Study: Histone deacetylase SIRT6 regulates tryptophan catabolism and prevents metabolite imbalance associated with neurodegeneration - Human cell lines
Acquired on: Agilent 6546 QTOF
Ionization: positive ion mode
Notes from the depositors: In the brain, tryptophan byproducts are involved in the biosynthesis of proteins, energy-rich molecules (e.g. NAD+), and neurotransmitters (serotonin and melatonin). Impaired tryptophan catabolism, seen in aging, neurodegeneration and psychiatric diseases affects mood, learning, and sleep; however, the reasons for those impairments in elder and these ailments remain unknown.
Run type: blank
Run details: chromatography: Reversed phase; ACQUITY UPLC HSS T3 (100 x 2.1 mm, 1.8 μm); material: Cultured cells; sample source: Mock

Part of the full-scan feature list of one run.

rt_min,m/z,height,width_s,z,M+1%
1.39,245.048,1.3e4,5,-,-
1.39,796.780,1.3e4,5,-,-
1.39,307.260,1.0e4,8,-,-
1.39,848.793,9.3e3,5,-,-
1.41,650.848,6.9e4,6,-,-
1.41,566.887,5.3e4,6,-,-
1.41,870.784,4.1e4,5,-,-
1.41,634.875,3.4e4,6,-,-
1.41,144.071,3.4e4,9,-,-
1.41,203.222,2.7e4,9,-,-
1.41,170.032,2.5e4,6,-,-
1.41,185.043,2.5e4,6,-,-
1.41,178.058,1.9e4,5,-,-
1.41,307.235,1.8e4,5,-,-
1.41,524.830,1.8e4,6,-,-
1.41,226.070,1.5e4,6,-,-
1.41,154.058,1.4e4,5,-,-
1.41,302.305,1.3e4,9,-,-
1.41,200.041,1.2e4,6,-,-
1.41,197.101,1.1e4,6,-,-
1.43,734.810,7.1e4,6,-,-
1.43,410.847,6.5e4,5,-,-
1.43,546.821,6.3e4,5,-,-
1.43,802.797,6.1e4,5,-,-
1.43,614.809,6.1e4,5,-,-
1.43,750.784,6.0e4,5,-,-
1.43,682.796,5.8e4,5,-,-
1.43,718.836,5.6e4,6,-,-
1.43,818.770,5.0e4,5,-,-
1.43,124.922,4.9e4,6,-,-
1.43,342.860,4.4e4,6,-,-
1.43,886.758,3.7e4,5,-,-
1.43,108.948,3.5e4,6,-,-
1.43,766.757,3.1e4,5,-,-
1.43,396.872,2.6e4,6,-,-
1.43,192.910,2.6e4,5,-,-
1.43,328.884,2.5e4,5,-,-
1.43,464.859,2.4e4,5,-,-
1.43,630.783,2.3e4,5,-,-
1.43,276.871,2.2e4,5,-,-
1.43,562.795,2.2e4,5,-,-
1.43,494.808,2.1e4,5,-,-
1.43,206.885,2.0e4,5,-,-
1.43,312.911,2.0e4,5,-,-
1.43,480.833,1.9e4,5,-,-
1.43,176.936,1.8e4,6,-,-
1.43,412.846,1.6e4,5,-,-
1.43,426.821,1.3e4,5,-,-
1.43,280.037,9.2e3,5,-,-
1.45,172.094,4.5e4,5,-,-
1.45,127.123,3.5e4,6,-,-
1.45,149.114,3.4e4,5,-,-
1.45,188.068,2.3e4,5,-,-
1.45,212.050,2.1e4,6,-,-
1.45,228.024,1.9e4,5,-,-
1.45,232.115,1.7e4,5,-,-
1.45,274.273,1.7e4,9,-,-
1.45,128.068,1.6e4,9,-,-
1.47,129.102,7.3e4,5,-,-
1.47,171.124,4.8e4,8,-,-
1.47,120.102,3.8e4,8,-,-
1.47,112.087,2.4e4,6,-,-
1.47,58.065,2.4e4,9,-,-
1.47,198.134,2.3e4,5,-,-
1.47,85.076,2.2e4,5,-,-
1.47,142.125,2.0e4,5,-,-
1.47,102.091,1.7e4,9,-,-
1.47,117.102,1.4e4,5,-,-
1.47,220.151,1.3e4,5,-,-
1.47,158.103,1.3e4,6,-,-
1.47,114.077,1.2e4,5,-,-
1.47,123.077,1.1e4,6,-,-
1.49,278.861,6.7e4,4,-,-
1.49,262.887,5.2e4,4,-,-
1.49,275.975,4.9e4,5,-,-
1.49,258.004,3.9e4,4,-,-
1.49,291.949,3.7e4,5,-,-
1.49,149.128,3.7e4,4,-,-
1.49,174.886,3.5e4,4,-,-
1.49,185.139,3.4e4,6,-,-
1.49,90.091,2.9e4,6,-,-
1.49,294.835,2.5e4,4,-,-
1.49,118.061,1.8e4,9,-,-
1.49,375.067,1.7e4,4,-,-
1.49,213.145,1.7e4,8,-,-
1.49,201.134,1.4e4,8,-,-
1.49,128.082,1.2e4,6,-,-
1.49,160.909,1.2e4,5,-,-
1.49,144.934,1.1e4,4,-,-
1.49,411.898,9.2e3,5,-,-
1.51,257.932,7.0e4,5,-,-
1.51,115.086,6.7e4,6,-,-
1.51,147.076,6.6e4,8,-,-
1.51,172.000,6.6e4,6,-,-
1.51,153.957,6.3e4,5,-,-
1.51,252.976,6.3e4,4,-,-
1.51,76.039,6.1e4,8,-,-
1.51,120.956,5.6e4,6,-,-
1.51,208.118,5.2e4,5,-,-
1.51,368.987,4.8e4,5,-,-
1.51,373.942,4.6e4,6,-,-
1.51,128.031,4.4e4,6,-,-
1.51,133.060,4.3e4,8,-,-
1.51,258.109,3.6e4,8,-,-
1.51,103.061,3.5e4,5,-,-
1.51,240.905,3.5e4,5,-,-
1.51,90.055,3.3e4,8,-,-
1.51,159.112,3.2e4,5,-,-
1.51,256.879,3.1e4,5,-,-
1.51,249.038,3.0e4,5,-,-
1.51,151.071,2.9e4,5,-,-
1.51,267.081,2.9e4,5,-,-
1.51,289.063,2.4e4,5,-,-
1.51,253.993,2.1e4,5,-,-
1.51,74.023,2.1e4,11,-,-
1.51,136.930,2.0e4,6,-,-
1.51,292.941,2.0e4,5,-,-
1.51,484.997,1.8e4,5,-,-
1.51,177.948,1.7e4,5,-,-
1.51,372.926,1.6e4,4,-,-
1.51,113.071,1.5e4,8,-,-
1.51,248.022,1.5e4,10,-,-
1.51,261.065,1.5e4,5,-,-
1.51,308.913,1.4e4,5,-,-
1.51,381.078,1.4e4,14,-,-
1.51,144.005,1.4e4,5,-,-
1.51,488.936,1.4e4,4,-,-
1.51,351.960,1.3e4,5,-,-
1.51,184.072,1.3e4,14,-,-
1.51,457.003,1.0e4,5,-,-
1.51,242.941,1.0e4,5,-,-
1.51,365.049,9.7e3,5,-,-
1.51,604.946,9.6e3,6,-,-
1.51,182.139,9.3e3,5,-,-
1.51,378.115,9.1e3,6,-,-
1.51,387.031,9.0e3,6,-,-
1.53,218.974,6.7e4,6,-,-
1.53,176.102,5.9e4,10,-,-
1.53,234.946,5.1e4,8,-,-
1.53,127.039,3.7e4,9,-,-
1.53,132.076,3.5e4,13,-,-
1.53,98.984,3.4e4,5,-,-
1.53,476.160,2.6e4,10,1,22
1.53,164.091,2.1e4,6,-,-
1.53,114.066,2.0e4,10,-,-
1.53,180.086,1.9e4,11,-,-
1.53,126.022,1.8e4,8,-,-
1.53,210.923,1.5e4,6,-,-
1.53,202.996,1.5e4,5,-,-
1.53,236.947,1.2e4,6,-,-
1.53,146.117,1.2e4,8,-,-
1.53,251.949,1.0e4,6,-,-
1.53,85.028,9.8e3,18,-,-
1.53,658.879,9.1e3,6,-,-
1.55,100.075,2.7e4,10,-,-
1.55,198.097,2.2e4,11,-,-
1.55,138.068,2.2e4,5,-,-
1.55,166.053,1.8e4,10,-,-
1.55,131.117,1.0e4,10,-,-
1.57,228.968,1.6e4,9,-,-
1.57,293.097,1.3e4,6,-,-
1.57,183.086,1.3e4,10,-,-
1.57,343.962,1.2e4,6,-,-
1.57,127.072,1.0e4,11,-,-
1.60,309.147,4.3e4,5,-,-
1.60,172.956,3.1e4,6,-,-
1.60,203.052,2.6e4,11,-,-
1.60,315.121,2.3e4,9,-,-
1.60,119.045,1.2e4,11,-,-
1.60,310.112,1.2e4,14,-,-
1.60,74.096,1.1e4,9,-,-
1.60,284.960,1.0e4,10,-,-
1.60,109.028,9.7e3,10,-,-
1.62,190.070,6.7e4,6,-,-
1.62,360.149,5.3e4,16,1,15
1.62,62.036,4.1e4,9,-,-
1.62,321.016,3.0e4,9,-,-
1.62,144.101,2.9e4,18,-,-
1.62,102.066,2.7e4,9,-,-
1.62,122.069,2.2e4,9,-,-
1.62,376.200,2.0e4,6,-,-
1.62,244.940,1.8e4,11,-,-
1.62,259.025,1.7e4,6,-,-
1.62,357.132,1.5e4,8,-,-
1.62,163.060,1.3e4,15,-,-
1.62,329.137,1.1e4,10,-,-
1.62,313.178,9.2e3,8,-,-
1.64,120.076,5.9e4,10,-,-
1.64,341.148,4.0e4,8,-,-
1.64,83.021,2.3e4,10,-,-
1.64,352.009,2.2e4,10,-,-
1.64,421.222,1.9e4,8,-,-
1.64,335.980,1.8e4,8,-,-
1.64,394.210,1.7e4,5,-,-
1.64,255.137,1.7e4,9,-,-
1.64,258.192,1.5e4,6,-,-
1.64,438.040,1.4e4,9,-,-
1.64,422.206,1.4e4,8,-,-
1.64,73.039,1.3e4,6,-,-
1.64,285.967,1.3e4,10,-,-
